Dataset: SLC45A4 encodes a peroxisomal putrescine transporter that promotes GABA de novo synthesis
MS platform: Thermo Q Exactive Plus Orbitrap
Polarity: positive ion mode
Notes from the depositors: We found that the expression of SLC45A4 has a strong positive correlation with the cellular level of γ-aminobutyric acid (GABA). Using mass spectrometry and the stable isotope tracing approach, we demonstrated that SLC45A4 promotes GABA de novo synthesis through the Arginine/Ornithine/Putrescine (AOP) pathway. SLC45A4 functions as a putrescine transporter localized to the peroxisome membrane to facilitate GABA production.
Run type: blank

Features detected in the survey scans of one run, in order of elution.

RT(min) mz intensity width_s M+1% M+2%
16.80 388.341 2.7e4 67 - -
16.81 91.054 2.2e4 2 - -
16.81 309.282 2.2e4 69 - -
16.81 157.097 2.2e4 131 - -
16.82 333.152 2.3e4 74 - -
16.83 139.112 2.0e4 22 - -
16.85 230.138 2.1e4 94 - -
16.86 130.050 2.0e4 97 - -
16.88 211.173 2.1e4 85 - -
16.90 107.049 2.2e4 74 - -
16.90 169.133 2.0e4 73 - -
16.92 112.095 2.1e4 90 - -
16.97 266.174 2.1e4 10 - -
16.98 91.055 2.7e4 10 - -
16.98 130.097 2.1e4 32 - -
16.98 256.190 2.1e4 56 - -
16.98 285.188 2.6e4 102 - -
16.98 246.170 2.3e4 53 - -
17.00 336.310 2.2e4 48 - -
17.01 175.133 2.1e4 3 - -
17.04 280.175 4.8e4 146 - -
17.06 264.180 2.1e4 93 - -
17.07 342.169 2.2e4 13 - -
17.08 79.022 2.9e4 172 - -
17.11 152.070 2.5e4 23 - -
17.11 259.154 2.1e4 14 - -
17.11 338.967 2.1e4 26 - -
17.12 85.042 3.7e4 3 - -
17.12 353.229 3.3e4 129 - -
17.12 91.054 2.2e4 2 - -
17.14 141.102 2.2e4 59 - -
17.18 312.253 2.3e4 41 - -
17.20 85.042 3.6e4 8 - -
17.22 91.055 2.4e4 11 - -
17.22 197.153 2.1e4 3 - -
17.26 288.195 2.2e4 44 - -
17.28 166.667 2.0e4 5 - -
17.29 85.042 3.4e4 10 - -
17.36 175.133 2.1e4 27 - -
17.39 230.138 2.2e4 39 - -
